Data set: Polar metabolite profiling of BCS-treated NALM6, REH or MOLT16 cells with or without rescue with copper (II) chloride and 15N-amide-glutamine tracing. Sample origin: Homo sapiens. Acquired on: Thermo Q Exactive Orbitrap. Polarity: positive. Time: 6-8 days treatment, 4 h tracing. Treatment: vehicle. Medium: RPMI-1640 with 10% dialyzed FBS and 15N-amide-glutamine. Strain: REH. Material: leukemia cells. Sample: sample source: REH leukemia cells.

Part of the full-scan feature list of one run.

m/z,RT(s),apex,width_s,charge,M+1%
124.083,210,3.8e5,15,-,-
461.358,210,2.3e5,115,-,-
548.011,210,1.3e5,26,-,-
127.098,210,1.2e5,90,-,-
134.060,210,1.1e5,10,-,-
270.096,210,9.4e4,39,-,-
234.011,210,7.7e4,9,-,-
95.060,211,6.0e5,20,-,-
894.847,211,2.8e5,21,1,37
532.016,211,1.7e5,23,-,-
153.066,211,1.4e5,90,-,-
126.055,211,1.2e5,54,-,-
184.108,211,1.1e5,28,-,-
224.114,211,1.0e5,20,-,-
205.109,211,9.4e4,20,-,-
385.048,211,9.0e4,10,-,-
114.068,211,8.2e4,9,-,-
773.582,211,7.4e4,19,-,-
97.652,211,7.2e4,9,-,-
131.034,213,7.2e5,18,-,-
910.847,213,3.9e5,23,1,36
269.045,213,3.5e5,10,-,-
199.984,213,3.4e5,29,-,-
235.007,213,2.7e5,19,-,-
876.916,213,2.7e5,22,1,46
459.993,213,1.8e5,23,-,-
124.124,213,1.7e5,63,-,-
115.039,213,1.7e5,23,-,-
490.004,213,1.5e5,15,-,-
222.135,213,7.8e4,10,-,-
114.074,214,5.6e5,18,-,-
164.056,214,2.2e5,22,-,-
599.057,214,1.7e5,26,-,-
572.008,214,1.5e5,13,-,-
284.294,214,1.2e5,95,-,-
533.995,214,1.1e5,9,-,-
97.102,214,1.0e5,13,-,-
215.102,215,4.2e5,36,-,-
174.076,215,3.6e5,45,-,-
150.055,215,2.7e5,18,-,-
517.015,215,1.7e5,18,-,-
97.064,215,1.4e5,73,-,-
484.901,215,1.2e5,28,-,-
341.035,215,1.1e5,32,-,-
106.050,215,9.2e4,6,-,-
476.005,215,8.9e4,47,-,-
199.027,217,4.6e5,20,-,-
124.040,217,1.6e5,38,-,-
721.503,217,1.6e5,112,-,-
182.066,217,1.6e5,19,-,-
144.066,217,1.3e5,41,-,-
252.034,217,9.6e4,6,-,-
875.914,218,7.5e5,22,-,-
369.002,218,2.2e5,42,-,-
201.024,218,2.0e5,20,-,-
262.091,218,1.7e5,22,-,-
775.598,218,9.8e4,23,-,-
523.956,220,2.0e5,29,-,-
150.027,220,1.2e5,126,-,-
290.240,220,9.5e4,31,-,-
840.638,220,9.0e4,25,-,-
479.945,221,6.5e5,56,-,-
846.898,221,6.3e5,16,1,38
186.076,221,3.8e5,19,-,-
181.017,221,1.4e5,22,-,-
420.317,221,1.1e5,269,-,-
445.728,221,1.0e5,15,-,-
243.097,221,1.0e5,59,-,-
445.952,223,4.9e5,61,-,-
171.077,223,3.0e5,32,-,-
445.935,223,1.6e5,26,-,-
84.509,223,1.5e5,23,-,-
234.134,223,9.8e4,25,-,-
664.456,223,8.0e4,25,-,-
172.108,223,7.5e4,13,-,-
202.071,224,1.3e5,23,-,-
814.684,224,6.9e4,12,-,-
150.076,226,9.3e4,17,-,-
198.149,226,8.0e4,29,-,-
446.010,227,4.4e5,71,-,-
513.020,227,1.9e5,28,-,-
487.005,227,1.6e5,54,-,-
446.002,229,2.9e5,12,-,-
449.981,229,1.3e5,60,-,-
227.103,229,8.2e4,22,-,-
342.026,230,4.1e5,22,-,-
258.079,230,1.6e5,48,-,-
306.005,230,7.9e4,10,-,-
172.061,231,7.3e5,26,-,-
324.016,231,2.8e5,20,-,-
213.087,231,1.6e5,38,-,-
88.022,231,8.7e4,38,-,-
446.037,231,7.2e4,12,-,-
359.053,233,2.6e5,20,-,-
187.072,233,1.0e5,12,-,-
138.092,233,6.7e4,22,-,-
252.107,234,2.2e5,20,-,-
270.090,236,3.7e5,30,-,-
254.095,236,3.3e5,35,-,-
286.065,236,2.1e5,45,-,-
